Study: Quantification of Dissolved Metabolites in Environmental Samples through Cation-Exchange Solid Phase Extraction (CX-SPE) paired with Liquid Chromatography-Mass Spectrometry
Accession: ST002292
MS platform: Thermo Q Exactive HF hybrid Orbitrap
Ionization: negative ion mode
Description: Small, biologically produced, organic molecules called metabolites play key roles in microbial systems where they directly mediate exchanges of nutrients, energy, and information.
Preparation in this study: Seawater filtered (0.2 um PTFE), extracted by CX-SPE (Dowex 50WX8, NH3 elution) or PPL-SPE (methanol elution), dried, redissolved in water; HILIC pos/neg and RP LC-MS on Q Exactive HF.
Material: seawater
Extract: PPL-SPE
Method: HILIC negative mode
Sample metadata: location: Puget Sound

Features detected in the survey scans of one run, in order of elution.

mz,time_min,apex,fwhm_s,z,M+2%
124.051,11.05,2.7e5,32,-,-
138.066,11.05,1.8e5,27,-,-
141.000,11.05,1.3e5,60,-,-
134.972,11.08,6.7e4,58,-,-
227.080,11.08,6.5e4,84,-,-
174.067,11.08,6.4e4,35,-,-
229.084,11.08,4.0e4,22,-,-
90.009,11.10,1.8e5,11,-,-
292.892,11.10,1.6e5,64,-,-
200.057,11.10,5.6e4,12,-,-
94.962,11.10,4.9e4,19,-,-
560.876,11.10,4.8e4,14,-,-
235.953,11.11,1.2e5,201,-,-
381.204,11.11,4.7e4,30,-,-
109.941,11.13,6.9e4,102,-,-
61.004,11.13,6.6e4,15,-,-
155.946,11.14,2.4e5,113,-,-
201.040,11.14,8.5e4,27,-,-
136.936,11.14,6.9e4,125,-,-
211.073,11.14,5.7e4,24,-,-
129.055,11.16,8.1e4,38,-,-
61.036,11.18,6.0e4,111,-,-
233.924,11.19,1.5e5,50,-,-
61.027,11.19,8.2e4,16,-,-
94.963,11.19,5.3e4,15,-,-
145.983,11.21,4.3e4,42,-,-
124.051,11.22,2.7e5,53,-,-
310.902,11.22,1.6e5,97,-,-
61.115,11.22,1.1e5,6,-,-
76.987,11.22,9.6e4,5,-,-
107.037,11.22,8.5e4,15,-,-
237.089,11.22,7.4e4,47,-,-
117.045,11.22,6.0e4,41,-,-
182.046,11.22,5.8e4,35,-,-
121.059,11.22,5.4e4,40,-,-
116.034,11.22,5.0e4,19,-,-
215.093,11.22,4.7e4,44,-,-
127.039,11.26,4.4e4,63,-,-
78.918,11.29,2.9e5,4,-,-
72.992,11.29,2.0e5,4,-,-
114.019,11.29,1.8e5,30,-,-
138.030,11.29,1.5e5,4,-,-
179.057,11.29,1.5e5,4,-,-
113.035,11.29,1.5e5,13,-,-
96.008,11.29,1.4e5,10,-,-
94.029,11.29,1.4e5,169,-,-
152.046,11.29,1.3e5,10,-,-
128.034,11.29,1.1e5,7,-,-
140.046,11.29,9.7e4,12,-,-
123.019,11.29,9.5e4,10,-,-
87.019,11.29,8.3e4,5,-,-
193.073,11.29,8.3e4,7,-,-
137.046,11.29,8.2e4,17,-,-
155.045,11.29,7.5e4,12,-,-
141.030,11.29,7.1e4,12,-,-
178.062,11.29,6.9e4,12,-,-
232.084,11.29,6.6e4,7,-,-
154.061,11.29,6.5e4,40,-,-
149.082,11.29,6.1e4,10,-,-
153.030,11.29,5.9e4,6,-,-
151.050,11.29,5.7e4,33,-,-
176.046,11.29,5.2e4,14,-,-
199.073,11.29,4.8e4,23,-,-
129.018,11.29,4.6e4,6,-,-
207.088,11.29,4.4e4,14,-,-
108.032,11.29,4.4e4,19,-,-
108.044,11.29,4.1e4,30,-,-
176.057,11.29,4.0e4,36,-,-
139.006,11.31,1.7e5,5,-,-
337.906,11.31,1.3e5,235,-,-
127.050,11.31,9.7e4,10,-,-
267.072,11.31,8.7e4,16,-,-
188.093,11.31,5.5e4,14,-,-
227.105,11.31,4.7e4,13,-,-
146.045,11.31,4.0e4,69,-,-
95.984,11.31,4.0e4,9,-,-
373.023,11.32,8.7e4,18,-,-
79.029,11.32,5.2e4,23,-,-
61.010,11.32,5.0e4,31,-,-
350.045,11.32,4.1e4,11,-,-
115.029,11.35,5.2e4,19,-,-
84.044,11.35,4.3e4,36,-,-
226.073,11.37,4.0e4,36,-,-
210.078,11.39,9.7e4,14,-,-
158.046,11.39,8.2e4,14,-,-
115.014,11.39,6.1e4,9,-,-
94.040,11.39,6.1e4,32,-,-
132.029,11.39,5.8e4,40,-,-
122.071,11.39,5.3e4,12,-,-
148.062,11.39,4.9e4,22,-,-
241.084,11.39,4.8e4,23,-,-
126.030,11.39,4.7e4,14,-,-
219.088,11.39,4.6e4,27,-,-
191.056,11.40,8.8e4,16,-,-
257.939,11.44,4.9e4,82,-,-
114.935,11.45,1.2e5,28,-,-
171.029,11.47,6.5e4,16,-,-
211.024,11.47,5.6e4,27,-,-
61.998,11.50,9.0e4,63,-,-
116.927,11.52,3.4e5,9,-,-
195.905,11.52,5.3e4,10,-,-
199.025,11.52,4.7e4,28,-,-
99.044,11.55,5.4e4,27,-,-
114.935,11.57,1.0e5,10,-,-
212.019,11.57,7.0e4,22,-,-
61.115,11.58,1.6e5,24,-,-
171.970,11.58,8.9e4,13,-,-
227.093,11.60,4.5e4,23,-,-
121.028,11.62,2.9e5,50,-,-
127.980,11.62,9.7e4,11,-,-
157.011,11.62,6.0e4,46,-,-
125.899,11.63,6.1e4,17,-,-
111.008,11.65,4.5e4,32,-,-
216.921,11.66,4.7e4,73,-,-
194.905,11.68,2.5e5,9,-,-
272.883,11.68,6.3e4,32,-,-
212.133,11.70,7.1e4,63,-,-
230.068,11.70,4.1e4,27,-,-
114.935,11.71,1.2e5,8,-,-
212.016,11.71,5.9e4,20,-,-
78.958,11.73,4.2e4,16,-,-
136.948,11.75,4.6e4,14,-,-
227.076,11.76,5.5e4,16,-,-
94.962,11.76,5.2e4,56,-,-
256.915,11.76,5.2e4,31,-,-
113.060,11.76,4.6e4,5,-,-
90.970,11.78,8.8e4,71,-,-
267.072,11.78,4.9e4,27,-,-
218.068,11.78,4.7e4,99,-,-
211.911,11.79,5.6e4,7,-,-
61.017,11.81,3.4e5,5,-,-
212.236,11.81,5.2e4,18,-,-
126.030,11.81,4.4e4,26,-,-
194.939,11.83,1.6e5,70,-,-
353.150,11.83,8.5e4,11,-,-
178.073,11.83,4.1e4,9,-,-
125.071,11.83,4.1e4,17,-,-
66.009,11.88,3.3e5,9,-,-
108.019,11.88,2.3e5,22,-,-
135.067,11.88,9.8e4,11,-,-
94.004,11.88,8.0e4,9,-,-
201.089,11.88,6.0e4,7,-,-
108.032,11.88,4.0e4,10,-,-
61.115,11.89,1.3e5,4,-,-
212.131,11.89,6.3e4,9,-,-
227.105,11.89,4.6e4,7,-,-
147.055,11.92,5.9e4,16,-,-
229.084,11.92,5.8e4,17,-,-
115.029,11.92,5.7e4,9,-,-
242.105,11.92,5.4e4,79,-,-
182.046,11.92,5.4e4,17,-,-
148.062,11.92,4.5e4,19,-,-
241.084,11.92,4.5e4,39,-,-
172.070,11.94,4.7e4,17,-,-
93.033,11.96,1.9e5,194,-,-
341.109,11.96,1.2e5,43,-,-
61.027,11.96,7.8e4,54,-,-
322.886,11.96,6.4e4,40,-,-
381.204,11.96,4.8e4,29,-,-
116.034,11.96,4.3e4,55,-,-
195.906,11.96,4.2e4,10,-,-
156.951,11.96,4.1e4,39,-,-
61.115,11.97,1.6e5,16,-,-
174.961,11.97,1.1e5,16,-,-
212.019,11.97,7.8e4,17,-,-
211.279,11.97,6.2e4,29,-,-
117.091,11.99,5.9e4,74,-,-
139.006,12.01,1.5e5,59,-,-
212.236,12.01,4.0e4,6,-,-
114.935,12.02,1.0e5,14,-,-
181.014,12.04,1.9e5,22,-,-
234.921,12.04,1.1e5,50,-,-
300.904,12.04,5.2e4,40,-,-
292.892,12.05,1.3e5,53,-,-
212.131,12.05,7.3e4,9,-,-
228.070,12.05,5.9e4,20,-,-
212.015,12.05,5.4e4,6,-,-
234.932,12.07,7.7e4,57,-,-
199.073,12.09,5.3e4,27,-,-
79.029,12.09,4.2e4,8,-,-
118.951,12.09,4.0e4,14,-,-
137.046,12.10,4.0e4,15,-,-
212.019,12.14,7.8e4,7,-,-
154.061,12.14,5.0e4,15,-,-
134.864,12.15,4.6e4,42,-,-
156.943,12.17,1.6e5,68,-,-
227.077,12.17,5.8e4,34,-,-
137.023,12.17,4.0e4,39,-,-
287.912,12.17,4.0e4,48,-,-
61.017,12.20,2.3e5,19,-,-
211.912,12.20,5.2e4,35,-,-
167.053,12.20,4.4e4,29,-,-
114.935,12.22,1.0e5,22,-,-
76.003,12.22,6.1e4,66,-,-
223.073,12.22,4.3e4,26,-,-
148.062,12.22,4.3e4,15,-,-
122.035,12.23,3.2e5,11,-,-
124.051,12.23,2.4e5,28,-,-
108.019,12.23,1.8e5,11,-,-
121.040,12.23,1.6e5,41,-,-
104.024,12.23,6.8e4,16,-,-
61.004,12.23,5.0e4,10,-,-
79.029,12.23,4.8e4,6,-,-
94.924,12.23,4.1e4,14,-,-
159.029,12.25,1.3e5,18,-,-
226.108,12.25,4.5e4,11,-,-
246.930,12.25,4.3e4,27,-,-
74.993,12.27,1.1e5,82,-,-
212.017,12.27,7.8e4,11,-,-
61.036,12.27,5.9e4,22,-,-
377.983,12.28,4.9e4,22,-,-
132.029,12.30,4.9e4,30,-,-
93.018,12.31,4.2e4,34,-,-
115.039,12.33,1.3e5,30,-,-
189.040,12.33,9.1e4,39,-,-
61.027,12.33,7.2e4,15,-,-
187.024,12.33,6.2e4,20,-,-
297.153,12.33,4.6e4,14,-,-
139.937,12.33,4.3e4,68,-,-
198.954,12.33,4.2e4,45,-,-
164.035,12.35,4.8e4,33,-,-
350.870,12.35,4.1e4,34,-,-
61.115,12.40,1.2e5,7,-,-
125.023,12.43,1.5e5,13,-,-
237.089,12.43,6.0e4,18,-,-
141.018,12.43,5.9e4,15,-,-
135.019,12.43,4.3e4,51,-,-
122.035,12.44,3.0e5,9,-,-
61.017,12.44,1.3e5,14,-,-
138.030,12.44,6.5e4,12,-,-
111.044,12.44,4.8e4,18,-,-
148.062,12.44,4.5e4,12,-,-
132.019,12.44,4.4e4,15,-,-
149.054,12.44,4.0e4,32,-,-
119.946,12.46,5.6e4,57,-,-
158.054,12.46,4.9e4,10,-,-
228.051,12.46,4.8e4,53,-,-
169.014,12.46,4.3e4,16,-,-
129.018,12.49,5.5e4,29,-,-
61.115,12.51,1.5e5,5,-,-
177.040,12.51,9.2e4,34,-,-
124.051,12.53,2.0e5,12,-,-
123.901,12.53,1.5e5,274,-,-
227.077,12.53,4.1e4,17,-,-
196.025,12.56,4.8e4,28,-,-
123.048,12.61,5.9e4,12,-,-
61.017,12.65,2.3e5,10,-,-
61.027,12.65,7.6e4,23,-,-
192.997,12.65,6.9e4,11,-,-
416.145,12.67,3.3e5,11,-,-
120.037,12.67,1.0e5,12,-,-
388.123,12.67,8.1e4,10,-,-
227.073,12.67,5.5e4,19,-,-
143.025,12.67,5.2e4,12,-,-
375.132,12.69,2.6e5,12,-,-
391.123,12.69,1.7e5,13,-,-
102.026,12.69,9.1e4,13,-,-
61.998,12.69,7.1e4,51,-,-
212.132,12.69,7.1e4,59,-,-
415.142,12.69,5.7e4,10,-,-
267.100,12.69,4.2e4,5,-,-
99.008,12.69,4.2e4,35,-,-
73.028,12.70,1.9e5,66,-,-
160.062,12.70,9.2e4,7,-,-
397.113,12.70,7.5e4,16,-,-
200.057,12.70,7.2e4,19,-,-
94.004,12.70,7.0e4,13,-,-
137.046,12.70,5.7e4,18,-,-
172.051,12.70,4.4e4,18,-,-
168.041,12.70,4.0e4,14,-,-
122.035,12.72,3.2e5,7,-,-
66.009,12.72,2.8e5,5,-,-
214.080,12.72,2.8e5,459,-,-
90.009,12.72,2.5e5,15,-,-
108.019,12.72,2.2e5,6,-,-
149.046,12.72,2.0e5,11,-,-
114.019,12.72,1.3e5,61,-,-
111.019,12.72,1.1e5,24,-,-
210.078,12.72,1.1e5,7,-,-
191.093,12.72,1.0e5,31,-,-
98.035,12.72,8.8e4,7,-,-
158.046,12.72,7.6e4,25,-,-
179.057,12.72,7.3e4,12,-,-
135.030,12.72,6.6e4,5,-,-
481.096,12.72,6.0e4,13,-,-
170.009,12.72,5.3e4,11,-,-
180.077,12.72,5.2e4,34,-,-
148.062,12.72,4.7e4,18,-,-
118.022,12.72,4.6e4,14,-,-
215.093,12.72,4.6e4,21,-,-
135.019,12.72,4.1e4,10,-,-
158.071,12.73,1.0e5,12,-,-
175.024,12.73,9.0e4,17,-,-
224.094,12.73,5.7e4,9,-,-
232.084,12.73,5.5e4,28,-,-
182.046,12.73,5.4e4,57,-,-
201.089,12.73,4.7e4,31,-,-
141.030,12.73,4.6e4,21,-,-
226.073,12.73,4.6e4,17,-,-
207.088,12.73,4.2e4,37,-,-
137.071,12.73,4.1e4,15,-,-
125.899,12.75,7.5e4,17,-,-
212.017,12.75,6.0e4,42,-,-
61.002,12.77,1.3e5,8,-,-
124.051,12.78,2.5e5,13,-,-
141.000,12.78,1.5e5,116,-,-
114.935,12.78,9.8e4,44,-,-
101.023,12.78,8.7e4,263,-,-
147.056,12.78,4.3e4,16,-,-
166.062,12.80,1.2e5,18,-,-
237.089,12.80,7.8e4,10,-,-
255.100,12.80,7.6e4,4,-,-
115.029,12.80,7.3e4,18,-,-
155.035,12.80,6.3e4,20,-,-
126.030,12.80,6.2e4,16,-,-
115.014,12.80,6.2e4,4,-,-
229.084,12.80,5.5e4,22,-,-
112.014,12.80,4.3e4,36,-,-
125.071,12.80,4.2e4,40,-,-
139.006,12.82,1.1e5,27,-,-
239.105,12.82,6.5e4,21,-,-
182.009,12.83,8.4e4,27,-,-
145.013,12.86,6.0e4,17,-,-
89.013,12.88,1.1e5,13,-,-
242.105,12.88,4.1e4,31,-,-
168.077,12.90,4.5e4,55,-,-
61.017,12.91,1.4e5,9,-,-
114.019,12.91,1.3e5,53,-,-
61.115,12.93,1.2e5,7,-,-
235.121,12.93,4.0e4,46,-,-
227.070,12.95,4.1e4,13,-,-
61.027,12.96,6.5e4,21,-,-
212.235,12.96,4.3e4,30,-,-
210.041,12.96,4.1e4,13,-,-
163.024,12.98,7.8e4,30,-,-
246.057,12.99,4.1e4,30,-,-
124.051,13.01,2.3e5,19,-,-
133.040,13.01,1.3e5,15,-,-
132.019,13.01,5.0e4,33,-,-
122.035,13.03,3.1e5,8,-,-
108.056,13.03,1.3e5,65,-,-
166.061,13.03,1.1e5,18,-,-
116.958,13.03,6.6e4,91,-,-
117.020,13.03,4.6e4,8,-,-
218.105,13.03,4.1e4,37,-,-
147.056,13.04,4.0e4,21,-,-
119.060,13.08,1.1e5,12,-,-
151.050,13.08,6.8e4,21,-,-
172.051,13.08,4.2e4,34,-,-
197.083,13.08,4.1e4,29,-,-
61.115,13.09,1.5e5,8,-,-
111.019,13.09,1.0e5,14,-,-
149.035,13.09,4.3e4,9,-,-
146.965,13.11,1.2e5,64,-,-
194.912,13.11,5.0e4,10,-,-
294.904,13.13,2.1e5,102,-,-
115.050,13.13,4.6e4,78,-,-
61.009,13.13,4.4e4,7,-,-
84.044,13.14,4.3e4,14,-,-
227.074,13.17,4.8e4,41,-,-
103.003,13.19,2.9e5,19,-,-
115.003,13.19,1.6e5,35,-,-
227.070,13.24,4.3e4,10,-,-
300.904,13.24,4.3e4,59,-,-
139.006,13.25,1.2e5,21,-,-
150.979,13.25,4.7e4,12,-,-
221.009,13.27,4.5e4,12,-,-
61.115,13.29,1.4e5,13,-,-
181.014,13.30,8.6e4,19,-,-
158.054,13.30,4.1e4,21,-,-
181.051,13.30,4.0e4,10,-,-
180.926,13.32,4.2e4,102,-,-
61.998,13.34,6.7e4,21,-,-
97.028,13.34,4.6e4,22,-,-
377.983,13.34,4.4e4,28,-,-
61.017,13.37,2.4e5,6,-,-
212.236,13.37,4.9e4,13,-,-
244.906,13.42,8.0e4,104,-,-
93.017,13.42,5.2e4,16,-,-
152.985,13.42,4.6e4,32,-,-
416.842,13.42,4.3e4,34,-,-
158.016,13.42,4.0e4,94,-,-
124.051,13.43,2.5e5,17,-,-
210.059,13.43,2.1e5,25,-,-
61.115,13.43,1.5e5,8,-,-
94.040,13.43,5.4e4,9,-,-
76.003,13.45,7.1e4,7,-,-
122.967,13.48,3.3e5,253,-,-
61.004,13.48,4.9e4,15,-,-
119.946,13.48,4.8e4,67,-,-
61.027,13.50,8.2e4,41,-,-
139.975,13.50,4.5e4,44,-,-
159.011,13.52,4.6e4,11,-,-
215.082,13.52,4.1e4,17,-,-
227.105,13.53,4.3e4,31,-,-
204.913,13.56,7.7e4,92,-,-
218.068,13.56,4.7e4,53,-,-
170.046,13.56,4.6e4,28,-,-
269.116,13.56,4.5e4,15,-,-
242.105,13.56,4.4e4,20,-,-
